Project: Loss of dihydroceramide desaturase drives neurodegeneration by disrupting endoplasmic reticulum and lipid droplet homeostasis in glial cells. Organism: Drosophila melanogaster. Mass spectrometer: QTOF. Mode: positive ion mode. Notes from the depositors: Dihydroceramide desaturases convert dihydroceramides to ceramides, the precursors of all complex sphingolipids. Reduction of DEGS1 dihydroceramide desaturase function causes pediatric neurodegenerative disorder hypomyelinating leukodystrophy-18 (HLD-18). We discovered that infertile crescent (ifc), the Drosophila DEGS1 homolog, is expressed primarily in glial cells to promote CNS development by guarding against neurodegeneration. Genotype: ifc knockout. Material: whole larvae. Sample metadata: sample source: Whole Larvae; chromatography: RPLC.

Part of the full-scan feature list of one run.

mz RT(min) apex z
521.317 5.26 1.6e3 -
444.369 5.27 4.6e3 -
419.317 5.28 3.3e3 2
820.599 5.29 5.6e3 1
610.808 5.33 1.6e3 -
439.389 5.34 2.7e3 1
776.572 5.36 9.2e3 1
520.347 5.38 1.6e3 -
644.494 5.38 1.5e3 1
509.302 5.40 2.1e3 1
398.364 5.40 1.9e3 -
314.273 5.40 1.5e3 -
487.321 5.42 2.0e3 1
57.070 5.43 2.1e3 -
228.232 5.43 2.0e3 -
313.274 5.43 3.5e3 -
110.009 5.43 3.1e3 -
477.279 5.43 2.2e3 -
674.217 5.43 1.9e3 1
850.181 5.43 1.7e3 1
436.282 5.43 1.5e3 -
498.257 5.43 1.5e3 1
171.138 5.44 6.8e3 -
652.237 5.44 4.3e3 1
828.200 5.44 1.5e3 1
630.257 5.45 2.1e3 -
172.139 5.45 1.5e3 -
414.358 5.46 9.8e3 1
476.275 5.46 7.9e3 -
478.302 5.46 3.3e3 1
311.220 5.46 1.8e3 1
152.057 5.46 1.5e3 -
306.264 5.47 7.7e3 1
439.389 5.49 2.3e3 -
368.352 5.50 1.8e3 -
340.295 5.52 1.5e3 -
339.290 5.53 2.3e3 -
369.257 5.54 3.3e3 1
298.274 5.54 1.6e3 -
544.336 5.61 2.7e3 1
